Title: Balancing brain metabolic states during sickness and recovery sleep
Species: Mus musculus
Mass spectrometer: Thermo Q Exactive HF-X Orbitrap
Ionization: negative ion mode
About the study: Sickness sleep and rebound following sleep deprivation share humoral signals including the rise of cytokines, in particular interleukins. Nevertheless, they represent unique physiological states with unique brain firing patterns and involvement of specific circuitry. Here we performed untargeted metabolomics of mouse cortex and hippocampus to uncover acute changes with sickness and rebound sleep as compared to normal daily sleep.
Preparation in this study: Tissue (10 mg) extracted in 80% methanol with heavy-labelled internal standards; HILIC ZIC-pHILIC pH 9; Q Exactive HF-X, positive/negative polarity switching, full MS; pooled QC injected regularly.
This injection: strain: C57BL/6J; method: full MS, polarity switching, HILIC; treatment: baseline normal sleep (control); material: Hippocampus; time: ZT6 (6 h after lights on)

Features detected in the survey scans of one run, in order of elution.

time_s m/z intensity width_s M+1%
1018 196.938 3.3e6 8 2
1018 272.887 4.6e5 148 -
1018 156.942 3.3e5 10 -
1019 548.867 1.9e6 143 -
1019 116.928 8.0e5 15 -
1020 176.961 1.6e6 11 -
1020 174.964 3.2e5 7 -
1021 112.051 1.6e6 6 -
1021 134.047 1.0e6 14 -
1021 570.848 3.8e5 44 -
1022 78.959 3.3e6 11 -
1022 143.108 3.2e6 17 -
1022 96.969 1.9e6 10 -
1024 73.029 2.0e6 16 -
1024 174.952 1.1e6 18 -
1026 128.035 3.6e6 11 -
1026 87.045 3.0e6 10 -
1026 94.990 2.2e6 6 -
1026 238.892 1.0e6 62 -
1027 176.961 1.5e6 6 -
1029 96.970 1.8e6 5 -
1032 73.029 1.7e6 7 -
1033 101.061 4.1e6 14 -
1033 138.020 3.7e6 19 -
1033 78.959 3.1e6 3 -
1033 219.175 3.0e6 9 -
1033 196.938 2.9e6 14 -
1034 212.912 1.8e6 9 -
1034 176.961 1.5e6 14 -
1034 89.024 9.6e5 11 -
1034 106.041 4.6e5 6 -
1034 724.833 3.9e5 76 -
1035 128.035 3.7e6 7 -
1035 116.928 7.6e5 34 -
1037 78.959 3.1e6 6 -
1037 174.952 1.0e6 27 -
1037 115.040 9.0e5 32 -
1037 174.949 3.7e5 6 -
1038 351.924 8.4e5 147 -
1038 174.975 7.3e5 21 -
1039 115.076 4.5e6 7 -
1039 174.938 8.1e5 43 -
1041 196.939 2.7e6 7 -
1042 129.092 2.4e6 7 -
1042 112.052 1.5e6 8 -
1042 174.960 8.4e5 77 -
1042 272.924 7.5e5 146 -
1043 143.108 3.0e6 8 -
1043 134.047 1.0e6 20 -
1045 87.045 3.2e6 47 -
1045 84.009 1.6e6 60 -
1045 115.040 8.7e5 7 -
1046 94.981 4.2e6 15 -
1046 128.035 3.6e6 10 -
1046 174.977 3.8e5 7 -
1047 138.020 3.6e6 19 -
1047 196.939 2.6e6 7 -
1047 96.970 1.8e6 5 -
1047 171.139 1.6e6 14 -
1047 214.937 1.0e6 26 -
1047 158.950 4.0e5 153 -
1048 93.035 4.0e6 15 -
1048 143.108 3.1e6 6 -
1048 219.175 3.0e6 24 -
1048 89.024 1.0e6 15 -
1048 176.936 4.5e5 131 -
1048 256.871 4.0e5 149 -
1050 94.990 2.3e6 8 -
1050 73.029 1.9e6 16 -
1055 129.092 2.3e6 12 -
1055 352.925 8.6e5 145 -
1055 95.980 4.0e5 201 -
1056 121.029 4.3e6 25 -
1056 96.970 1.8e6 15 -
1056 134.047 1.0e6 21 -
1057 101.061 4.3e6 17 -
1057 143.108 3.1e6 10 -
1057 196.939 2.5e6 12 -
1057 94.990 2.4e6 8 -
1057 171.139 1.4e6 20 -
1057 89.024 1.1e6 7 -
1057 156.948 5.5e5 5 -
1059 174.940 4.0e5 7 -
1061 94.981 4.1e6 10 -
1063 115.076 4.5e6 6 -
1063 101.061 4.0e6 5 -
1063 138.020 3.8e6 18 -
1063 143.108 3.2e6 7 -
1063 174.975 7.5e5 34 -
1064 94.981 4.5e6 7 -
1064 93.034 3.7e6 15 -
1064 129.092 2.3e6 8 -
1064 176.961 1.4e6 16 -
1064 174.951 5.7e5 17 -
1065 196.939 2.4e6 8 -
1065 94.991 2.2e6 3 -
1065 89.024 1.1e6 27 -
1065 174.952 9.6e5 25 -
1065 216.925 6.9e5 79 -
1065 122.033 4.0e5 352 -
